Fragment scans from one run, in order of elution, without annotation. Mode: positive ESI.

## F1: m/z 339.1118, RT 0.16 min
HIGH (20-100%)	258.9612	337.1059
MID (5-20%)	105.0349	163.0757	215.0231	233.9680	276.9727	290.8994	308.9070
LOW (0-5%)	240.9497	242.9493	252.9178	291.9029	299.8989	301.9011	337.2080

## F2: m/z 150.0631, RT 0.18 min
HIGH (20-100%)	77.0394	95.0495	105.0347
MID (5-20%)	106.0385

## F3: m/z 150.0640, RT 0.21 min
HIGH (20-100%)	105.0345
MID (5-20%)	77.0392	95.0496	106.0385	139.0294

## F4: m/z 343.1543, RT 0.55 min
HIGH (20-100%)	105.0331	163.0759
MID (5-20%)	84.0805	110.0702	112.0779	129.1037	130.0867	136.0777	156.0764	163.1257	164.0821	171.0797	195.0808	218.0871	222.1164	237.9994	251.1765	256.0136	301.9913	341.1216	341.1974

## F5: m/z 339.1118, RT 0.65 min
HIGH (20-100%)	258.9635	337.1058
MID (5-20%)	105.0335	110.0728	163.0738	179.0894	198.9945	204.1038	222.1185	337.1966	339.1075
LOW (0-5%)	84.0808	129.1063	130.0885	136.0791	137.0650	157.0824	192.1076	219.0577	233.9677	252.9131	281.1585	285.0683	290.9077	292.1978	296.9216	312.9300	331.2265

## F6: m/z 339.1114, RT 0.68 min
HIGH (20-100%)	258.9646	337.1068
MID (5-20%)	84.0830	105.0333	120.0807	282.1273	295.0671
LOW (0-5%)	110.0716	146.0634	163.0732	196.1009	206.0791	219.0561	221.1296	222.1126	232.1054	281.1568	308.9033	313.9211	314.9324	331.2199	339.1068

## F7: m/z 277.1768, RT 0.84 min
HIGH (20-100%)	234.9519	252.9621
MID (5-20%)	100.0764	118.0860	198.9314	216.9403	235.9529	236.9504
LOW (0-5%)	84.9601	158.9282	176.9404	189.0411	217.9398	253.9615	257.9695

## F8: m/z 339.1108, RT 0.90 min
HIGH (20-100%)	337.1057
MID (5-20%)	105.0338	110.0731	130.0856	136.0782	163.0746	215.0191	258.9636	259.9633	308.9065
LOW (0-5%)	197.0119	199.0001	233.9667	260.9544	276.9765	313.9300	323.1626

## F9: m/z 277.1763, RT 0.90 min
HIGH (20-100%)	234.9524	252.9632
MID (5-20%)	100.0775	198.9318	216.9406	235.9516	236.9496
LOW (0-5%)	84.9602	233.9665	253.9598	258.9633

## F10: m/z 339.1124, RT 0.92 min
HIGH (20-100%)	258.9635	337.1057
MID (5-20%)	84.0822	105.0328	120.0806	163.0753	215.0254
LOW (0-5%)	183.0955	197.0155	198.9957	217.0066	267.0572	290.8975	299.9036	308.9104	331.2144	337.1830

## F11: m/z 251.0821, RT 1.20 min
HIGH (20-100%)	234.9527
MID (5-20%)	163.0276	174.9855	181.0381	197.0125	198.9317	215.0198	216.9432
LOW (0-5%)	84.0822	145.0186	219.0156	227.0170	235.9519	248.9402

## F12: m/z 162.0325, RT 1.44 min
HIGH (20-100%)	89.0382	116.0488	134.0603	144.0452	145.0529
MID (5-20%)	91.0535	92.0496	105.0341	106.0627	107.0465	117.0582	119.0193	128.0225	133.0528	139.0305	142.9856	143.0343	144.0817	146.0590
LOW (0-5%)	90.0490

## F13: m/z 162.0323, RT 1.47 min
HIGH (20-100%)	89.0381	116.0496	134.0610	144.0461
MID (5-20%)	77.0377	105.0325	105.0437	106.0635	107.0489	117.0361	117.0567	119.0205	128.0250	133.0537	142.9874	145.0511	146.0619	148.0094	148.0407	160.0405
LOW (0-5%)	79.0543	95.0493	139.0323	141.0265

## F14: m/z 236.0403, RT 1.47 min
HIGH (20-100%)	105.0332	144.0451	162.0555	210.0452	216.9408	220.0293	228.0556
MID (5-20%)	116.0507	163.0566	174.9836	185.9282	190.0179	197.0120	198.9303	202.0169	215.0242	234.0838

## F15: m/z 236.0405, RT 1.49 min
HIGH (20-100%)	105.0338	144.0448	162.0563	198.9328	210.0461	216.9415
MID (5-20%)	84.9596	134.0599	148.0399	149.0435	163.0570	180.9216	192.0326	202.0205	208.0295	212.9676	215.0232	218.9358	220.0297	228.0573	234.1477

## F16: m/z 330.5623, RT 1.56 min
HIGH (20-100%)	149.0603	162.0558	238.0400	256.0507	264.0187	282.0297
MID (5-20%)	105.0338	144.0452	163.0591	190.0487	192.0335	202.0174	210.0443	220.0280	228.0571	236.0250	246.0069	254.0353	300.0145	300.0392
LOW (0-5%)	134.0612	150.0632	208.0612	283.0327	302.0233	328.0070

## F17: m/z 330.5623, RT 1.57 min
HIGH (20-100%)	149.0604	162.0558	238.0391	256.0502	264.0190	282.0300
MID (5-20%)	105.0343	134.0602	163.0585	190.0504	192.0344	202.0181	210.0432	220.0293	228.0530	236.0247	246.0077	254.0338	283.0341	300.0135	300.0395
LOW (0-5%)	144.0440	150.0635	208.0601	265.0214	284.0175	328.0060

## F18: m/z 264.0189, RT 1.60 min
HIGH (20-100%)	120.0808	192.0330	202.0182	210.0449	220.0287	228.0550	234.9500	238.0398	254.0355	256.0487
MID (5-20%)	84.9598	98.9883	103.0537	118.0648	121.0841	144.9927	146.0624	162.0544	163.0016	174.0246	181.0114	215.0269	218.0162	226.0420	236.0201	244.9379	252.9620	264.0188

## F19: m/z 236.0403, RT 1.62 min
HIGH (20-100%)	144.0429	162.0560
MID (5-20%)	84.9594	105.0340	116.0512	134.0606	163.0590	192.0348	198.9295	202.0177	208.0283	210.0445	216.9409	220.0303	228.0548
LOW (0-5%)	107.0489	131.0007	156.9727	174.0212	184.9691	190.0197	197.0148	206.0167	208.0065	217.9429	217.9901	226.0276

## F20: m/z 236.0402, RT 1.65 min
HIGH (20-100%)	162.0551	228.0539
MID (5-20%)	105.0338	116.0497	134.0601	144.0446	163.0596	192.0355	198.9298	202.0181	208.0295	210.0456	216.9433	220.0269
LOW (0-5%)	84.9595	136.0785	184.0091	184.9672	190.0031	190.0479	197.0132	200.9481	215.0194	218.0126	223.0177	226.0394

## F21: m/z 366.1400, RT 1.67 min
HIGH (20-100%)	264.0193	282.0284	300.0399
MID (5-20%)	162.0541	202.0199	220.0318	238.0395	246.0098	256.0503	265.0201	273.0220	283.0309	366.1429
LOW (0-5%)	136.0771	210.0465	228.0539	236.0260	254.0348	268.0358	284.0346	324.0539

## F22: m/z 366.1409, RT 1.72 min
HIGH (20-100%)	256.0502	264.0190	273.0249	282.0294	300.0383
MID (5-20%)	136.0751	162.0537	210.0459	238.0386	243.0970	246.0087	254.0329	283.0324	366.1393
LOW (0-5%)	192.0345	202.0177	220.0280	228.0570	236.0275	265.0170	284.0299	301.0428	324.0492	337.2029

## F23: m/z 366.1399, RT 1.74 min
HIGH (20-100%)	264.0186	282.0297
MID (5-20%)	162.0555	202.0185	220.0296	238.0394	246.0081	256.0504	273.0270	283.0332	300.0414	366.1403
LOW (0-5%)	120.0795	130.0859	136.0751	192.0316	210.0450	228.0593	324.0532	337.2021

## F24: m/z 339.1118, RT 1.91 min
HIGH (20-100%)	337.1061
MID (5-20%)	105.0338	163.0753	258.9646	290.8947	308.9111	339.1127
LOW (0-5%)	136.0781	197.0132	198.9976	233.9692	276.9727	292.8951	312.9334

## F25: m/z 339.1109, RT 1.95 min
HIGH (20-100%)	337.1056
MID (5-20%)	105.0323	163.0753	258.9627	276.9760	290.8966	308.9064
LOW (0-5%)	217.0018	233.9698	299.9041	313.9247	320.8946

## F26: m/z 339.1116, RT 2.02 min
HIGH (20-100%)	258.9645	337.1062
MID (5-20%)	86.0975	105.0339	163.0745	198.9961	259.9633	276.9715	290.9040	308.9082
LOW (0-5%)	120.0826	136.0750	209.0468	233.9722	234.1273	251.9092	269.9177	270.9259	296.9120

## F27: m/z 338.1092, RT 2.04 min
HIGH (20-100%)	120.0807	136.0736	215.0230	233.9699	258.9617	260.9605	269.9224	290.9026	294.9203	308.9092	312.9305	314.9313	317.9336	338.1125
MID (5-20%)	234.1211	252.9123	259.9630	276.9117	304.9033

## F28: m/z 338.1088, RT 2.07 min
HIGH (20-100%)	136.0766	215.0248	233.9683	258.9627	294.9179	312.9323	338.1091
MID (5-20%)	105.0344	120.0812	139.0322	197.0145	198.9977	234.1215	250.9350	259.9626	276.9099	276.9762	290.8943	295.9227	296.9196	308.9124	314.9294

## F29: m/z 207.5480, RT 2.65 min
HIGH (20-100%)	84.9601	128.0491	146.0603	156.9775	174.9846	184.9703
MID (5-20%)	91.0536	95.0498	105.0356	107.0499	130.0656	132.0393	138.9651	140.9809	147.0636	158.9914	175.9869	179.0033	192.0340	202.0188

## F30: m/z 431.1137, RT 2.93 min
HIGH (20-100%)	205.0181	223.0285	241.0404
MID (5-20%)	86.0966	120.0815	173.1294	185.1649	224.0317	242.0420	244.1658	259.0499	265.0495	283.0631	285.1044
LOW (0-5%)	84.0816	121.0654	129.1029	136.0761	147.1130	159.0928	177.0553	197.1306	201.1242	206.0215	215.1401	389.0908

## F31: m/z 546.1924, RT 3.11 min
HIGH (20-100%)	337.1064	403.0974	404.0981
MID (5-20%)	126.0918	206.1187	233.0788	338.1084	385.0875	405.0993	544.3033
LOW (0-5%)	174.1145	441.2401	497.2256	546.1940

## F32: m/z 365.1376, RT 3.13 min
HIGH (20-100%)	365.1371
MID (5-20%)	72.0779	84.0823	120.0800	129.1023	136.0755	166.0885	171.1519	180.1026	206.1206	207.1139	215.0240	238.0406	243.1027	256.0542	294.0661	321.0985	339.1129	349.2056	363.1638
LOW (0-5%)	70.0672	123.0429	130.0677	132.0818	158.1009	173.0094	231.1080	349.1678

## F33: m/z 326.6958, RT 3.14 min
HIGH (20-100%)	107.0495	136.0762	164.0711	206.1188
MID (5-20%)	108.0525	113.0808	121.0658	125.0792	137.0796	150.1040	165.0764	165.1112	167.1290	180.0982	182.0835	215.0581	228.1469	237.1730	250.1083	265.1543	274.1073	282.1934	299.2205	325.1619
LOW (0-5%)	126.0916	183.1270	219.1622	277.1947

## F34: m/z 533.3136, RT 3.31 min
HIGH (20-100%)	206.1188	220.1345	425.2459	533.3141
MID (5-20%)	107.0501	112.1118	207.1229	277.1923	426.2488
LOW (0-5%)	149.0616	221.1376	235.1437	260.1649

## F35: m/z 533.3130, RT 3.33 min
HIGH (20-100%)	206.1188	220.1345	425.2434	533.3167
MID (5-20%)	107.0497	120.0796	129.1039	149.0604	180.1040	207.1199	267.1601	277.1938	337.1049	426.2487	531.2940
LOW (0-5%)	84.0816	112.1141	116.0725	175.1149	201.1220	215.1386	217.1233	221.1359	260.1608	321.1338	403.0836	530.2858

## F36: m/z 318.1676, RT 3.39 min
HIGH (20-100%)	105.0349	106.0383	145.0184	149.0618	150.0648	161.0665	163.0305	180.1027	181.0418	207.0542	233.0688	241.0992	251.0809	252.0879	277.0967	315.6599	316.1628
MID (5-20%)	116.0720	119.0044	120.0822	173.1304	205.0931	206.0959	211.0507	226.0747	278.1031	295.1255	318.1664

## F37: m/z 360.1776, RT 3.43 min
HIGH (20-100%)	86.0970	105.0349	122.0948	123.0452	163.0763	180.1022	189.0439	199.1834	222.1130	227.0648	245.0705	245.1873	263.0809	318.2470	319.1066	320.1108	343.2025	357.1631	360.1810
MID (5-20%)	163.0339	175.0780	215.1168	229.0979	233.0707	256.0510	285.1086	336.1561	358.1696

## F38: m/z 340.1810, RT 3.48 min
HIGH (20-100%)	105.0345	163.0770	207.0538	337.6745	338.1106	340.1857
MID (5-20%)	89.0601	107.0497	120.0819	121.0663	123.0846	134.0955	137.0629	137.0809	144.0742	164.0732	177.0559	180.1029	183.0808	196.0927	227.0584	233.0715	245.1071	247.0865	251.0893	287.1684	303.1217	338.2069

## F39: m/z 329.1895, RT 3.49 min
HIGH (20-100%)	149.0610	245.0703	263.0820	291.0501	309.0582
MID (5-20%)	105.0327	107.0879	147.1157	171.0339	180.1021	189.0445	211.0859	215.0647	227.0586	233.0769	235.0169	246.0769	247.0798	248.0815	253.0344	255.0280	263.0185	264.0778	272.0705	273.0375	293.0524	310.0632	311.0573

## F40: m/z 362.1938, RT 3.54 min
HIGH (20-100%)	89.0598	105.0335	163.0763	359.6865	362.1938
MID (5-20%)	133.0870	145.0188	161.0686	163.0310	177.1132	180.1035	181.0392	189.0447	207.0564	208.0576	227.0606	233.0735	245.0709	251.0823	252.0844	263.0821	277.0942	278.1026	321.1241	337.6716	359.1836	360.1856
LOW (0-5%)	167.0698

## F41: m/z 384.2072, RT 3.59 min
HIGH (20-100%)	381.6996	384.2075
MID (5-20%)	89.0600	133.0872	177.1128	207.0551	233.0711	251.0819	277.0984	381.1965	382.2035
LOW (0-5%)	107.0508	144.0774	145.0180	163.0299	180.1029	181.0416	189.0445	196.0877	218.1007	240.1115	249.1043	278.1006	321.1227	359.1874	359.6880	381.2461	382.6972

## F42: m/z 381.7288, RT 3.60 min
HIGH (20-100%)	89.0598	133.0860	163.0322	174.0728	177.1131	180.1028	196.0856	207.0557	218.1012	233.0735	240.1151	251.0818	262.1271	277.0973	321.1234	359.1855
MID (5-20%)	107.0496	124.0785	144.0785	145.0197	161.0658	181.0392	189.0440	221.1401	278.0991	284.1415	359.6903	365.1525

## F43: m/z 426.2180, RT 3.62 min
HIGH (20-100%)	180.1032	426.2181
MID (5-20%)	133.0841	251.0844	303.1447	305.1571	343.0940	387.0791	391.1997	393.2112	401.1957	423.2112	423.7086	424.2151	424.2715
LOW (0-5%)	89.0607	99.0447	107.0504	120.0790	124.0769	180.9908	226.1042	233.0742	331.1745	347.1739	349.1846	365.1361	375.2008

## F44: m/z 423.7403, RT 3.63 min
HIGH (20-100%)	180.1037
MID (5-20%)	107.0494	133.0886	144.0808	177.1103	180.9910	181.1060	251.0815	347.1669	365.1394	391.2003	393.2089	401.1876	421.1880	421.2177
LOW (0-5%)	89.0598	99.0467	120.0820	122.0654	137.0629	138.0935	213.0809	251.1228	277.0963	305.1458	306.2181	387.0804	419.2279

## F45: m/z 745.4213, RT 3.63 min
HIGH (20-100%)	180.1025	745.4217
MID (5-20%)	181.1089	201.1269	305.1858	337.1057	387.0757	742.3364	743.2766	743.3907
LOW (0-5%)	86.0980	129.1054	215.1434	303.1721

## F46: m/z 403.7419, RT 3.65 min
HIGH (20-100%)	89.0599	133.0868	144.0774	163.0767	174.0730	177.1126	189.0441	196.0866	207.0549	218.1010	233.0703	240.1139	251.0826	262.1276	277.0963	321.1242	381.1972	381.6991
MID (5-20%)	161.0658	163.0267	166.0885	180.1031	183.0793	205.0928	221.1367	293.1459	306.1515	337.1736

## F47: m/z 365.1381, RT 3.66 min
HIGH (20-100%)	365.1378
MID (5-20%)	105.0357	148.0737	163.0770	180.1036	220.1309	243.0984	267.0535	271.2062	304.1961	343.0892	363.1835
LOW (0-5%)	119.0858	120.0816	166.0869	167.0752	171.0846	197.0113	286.1780	363.1535

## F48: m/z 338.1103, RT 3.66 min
HIGH (20-100%)	136.0758	164.0712	180.1053	197.0131	215.0232	258.9645	267.0562	294.9181	312.9314	338.1113
MID (5-20%)	84.0838	96.0817	105.0339	124.0745	126.0913	137.0630	163.0791	165.0761	179.0010	180.0473	182.0820	276.9185	276.9782	285.0651	317.9415	335.1881

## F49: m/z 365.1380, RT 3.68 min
HIGH (20-100%)	105.0335	365.1379
MID (5-20%)	110.0726	124.0766	160.9932	163.0271	166.0872	180.1031	197.0116	207.0539	215.0254	220.1369	233.0795	265.0913	267.0555	285.0683	285.1028	349.1967	363.1385	363.1793

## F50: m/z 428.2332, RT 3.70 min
HIGH (20-100%)	425.2245	428.2333
MID (5-20%)	89.0603	133.0861	177.1143	425.7262	426.2254
LOW (0-5%)	144.0787	161.0674	163.0293	180.1033	189.0440	196.0875	207.0544	218.1005	221.1401	233.0738	240.1161	251.0826	262.1276	277.0979	284.1409	300.1365	301.1225	321.1251	403.2105	403.7137	426.7253

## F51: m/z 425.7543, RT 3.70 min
HIGH (20-100%)	89.0599	133.0870	144.0783	177.1142	180.1027	207.0558	218.1007	233.0707	240.1171	251.0819	262.1270	277.0970	300.1359	301.1207	403.2119
MID (5-20%)	105.0330	163.0289	166.0907	189.0483	221.1390	284.1418	285.0636	298.1298	303.1134	321.1231	365.1463	403.7130	423.2076

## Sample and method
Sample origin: Homo sapiens
Mass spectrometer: impact
Study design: Untargeted LC-MS/MS metabolomics of human urine and stool samples from people with type 1 diabetes and non-diabetic controls, with normal or overweight status. The design supports comparing disease groups and body-weight groups.
Method: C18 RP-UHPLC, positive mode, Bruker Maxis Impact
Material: Urine
Project: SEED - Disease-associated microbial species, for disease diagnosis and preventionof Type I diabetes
